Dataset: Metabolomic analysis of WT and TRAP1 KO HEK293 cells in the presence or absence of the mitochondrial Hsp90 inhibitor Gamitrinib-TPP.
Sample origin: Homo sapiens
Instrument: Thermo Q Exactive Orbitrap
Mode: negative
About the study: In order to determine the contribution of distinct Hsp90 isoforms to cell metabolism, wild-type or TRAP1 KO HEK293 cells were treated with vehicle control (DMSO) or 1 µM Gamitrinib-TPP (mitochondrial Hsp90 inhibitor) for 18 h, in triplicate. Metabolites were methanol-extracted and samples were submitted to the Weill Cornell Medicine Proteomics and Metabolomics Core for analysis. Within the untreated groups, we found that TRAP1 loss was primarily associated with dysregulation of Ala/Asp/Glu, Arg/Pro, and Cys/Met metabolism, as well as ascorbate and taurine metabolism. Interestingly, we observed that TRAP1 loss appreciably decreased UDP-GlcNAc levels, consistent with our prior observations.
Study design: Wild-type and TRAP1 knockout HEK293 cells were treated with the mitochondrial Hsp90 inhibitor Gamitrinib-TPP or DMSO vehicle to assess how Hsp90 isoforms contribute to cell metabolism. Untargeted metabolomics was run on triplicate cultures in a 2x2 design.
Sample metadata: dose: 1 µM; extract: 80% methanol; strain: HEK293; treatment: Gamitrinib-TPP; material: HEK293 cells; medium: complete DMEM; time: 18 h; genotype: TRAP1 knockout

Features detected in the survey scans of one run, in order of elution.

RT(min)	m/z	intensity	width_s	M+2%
21.67	373.999	2.0e5	6	-
21.67	313.079	1.9e5	8	-
21.67	92.012	1.6e5	6	-
21.67	247.973	1.6e5	6	-
21.67	112.986	1.5e5	6	-
21.67	89.996	1.5e5	6	-
21.67	318.980	1.5e5	6	-
21.67	192.002	1.4e5	6	-
21.67	301.985	1.4e5	6	-
21.67	337.979	1.4e5	6	-
21.67	234.981	1.3e5	6	-
21.67	179.989	1.3e5	6	-
21.67	182.989	1.2e5	6	-
21.67	128.961	1.1e5	6	-
21.67	218.941	9.4e4	5	-
21.67	212.979	8.5e4	8	-
21.67	184.984	8.2e4	6	-
21.67	297.047	7.8e4	6	-
21.67	425.995	7.7e4	6	-
21.67	220.938	7.6e4	5	-
21.67	152.997	7.3e4	8	-
21.67	99.045	7.3e4	6	-
21.67	175.994	6.9e4	6	-
21.67	146.988	6.5e4	6	-
21.67	280.983	6.5e4	6	-
21.67	223.029	6.4e4	8	-
21.67	91.022	6.3e4	4	-
21.67	368.977	5.5e4	6	-
21.67	114.044	5.4e4	6	-
21.67	296.978	5.3e4	6	-
21.67	159.835	5.0e4	6	-
21.67	240.059	4.6e4	6	-
21.67	116.997	4.4e4	16	-
21.67	177.986	4.1e4	6	-
21.67	229.986	4.1e4	6	-
21.67	147.959	3.9e4	6	-
21.67	380.977	3.8e4	6	-
21.67	249.985	3.8e4	6	-
21.67	123.961	3.7e4	6	-
21.67	94.991	3.7e4	15	-
21.67	401.979	3.4e4	6	-
21.67	251.988	3.4e4	6	-
21.67	396.972	3.3e4	6	-
21.67	241.057	3.3e4	6	-
21.67	311.982	3.3e4	6	-
21.67	174.983	2.9e4	6	-
21.67	157.838	2.8e4	6	-
21.67	101.983	2.6e4	6	-
21.67	300.973	2.6e4	6	-
21.67	317.975	2.5e4	6	-
21.67	399.976	2.5e4	6	-
21.67	111.947	2.5e4	6	-
21.67	315.076	2.5e4	9	-
21.67	161.833	2.4e4	6	-
21.67	193.981	2.4e4	6	-
21.67	86.001	2.3e4	6	-
21.67	131.071	2.3e4	6	-
21.67	107.966	2.3e4	8	-
21.70	239.060	2.5e5	8	-
21.70	130.992	7.8e4	6	-
21.70	365.973	6.0e4	6	-
21.70	129.056	4.3e4	6	-
21.70	113.025	3.6e4	5	-
21.70	632.970	3.5e4	9	-
21.70	314.078	2.7e4	20	-
21.70	143.108	2.5e4	5	-
21.72	82.030	2.9e5	4	-
21.72	124.052	2.7e5	5	-
21.72	89.025	2.7e5	4	-
21.72	112.004	2.3e5	4	-
21.72	112.999	2.2e5	5	-
21.72	141.031	1.9e5	4	-
21.72	152.047	1.8e5	4	-
21.72	101.024	1.7e5	4	-
21.72	115.051	1.7e5	4	-
21.72	126.031	1.6e5	4	-
21.72	120.020	1.6e5	4	-
21.72	127.015	1.6e5	4	-
21.72	242.985	1.6e5	5	-
21.72	97.004	1.5e5	4	-
21.72	118.015	1.5e5	4	-
21.72	87.020	1.5e5	4	-
21.72	124.015	1.5e5	4	-
21.72	155.046	1.4e5	4	-
21.72	166.994	1.3e5	5	-
21.72	126.020	1.3e5	4	-
21.72	115.015	1.3e5	4	-
21.72	131.036	1.3e5	4	-
21.72	112.041	1.3e5	4	-
21.72	73.030	1.1e5	4	-
21.72	118.041	1.1e5	5	-
21.72	72.009	1.1e5	4	-
21.72	82.017	1.0e5	4	-
21.72	100.041	9.5e4	5	-
21.72	144.030	8.8e4	5	-
21.72	156.030	8.8e4	4	-
21.72	115.004	8.4e4	4	-
21.72	139.015	8.3e4	4	-
21.72	115.040	8.0e4	6	-
21.72	135.020	7.8e4	4	-
21.72	112.015	7.7e4	4	-
21.72	121.031	7.5e4	4	-
21.72	83.001	7.4e4	4	-
21.72	145.051	6.3e4	6	-
21.72	133.052	5.1e4	4	-
21.72	157.025	5.1e4	4	-
21.72	140.036	4.9e4	4	-
21.72	142.026	4.8e4	4	-
21.72	111.009	4.6e4	5	-
21.72	130.051	4.6e4	4	-
21.72	129.019	4.5e4	5	-
21.72	142.014	4.5e4	4	-
21.72	227.015	4.3e4	5	-
21.72	101.061	4.0e4	5	-
21.72	115.077	3.7e4	6	-
21.72	158.046	3.6e4	4	-
21.72	145.026	3.5e4	5	-
21.72	159.067	3.4e4	6	-
21.72	146.010	3.3e4	4	-
21.72	127.040	3.0e4	6	-
21.72	96.960	2.8e4	4	-
21.72	125.025	2.6e4	5	-
21.72	197.057	2.6e4	5	-
21.72	140.994	2.6e4	4	-
21.72	143.072	2.5e4	6	-
21.72	122.025	2.5e4	4	-
21.72	118.051	2.5e4	4	-
21.72	126.056	2.3e4	5	-
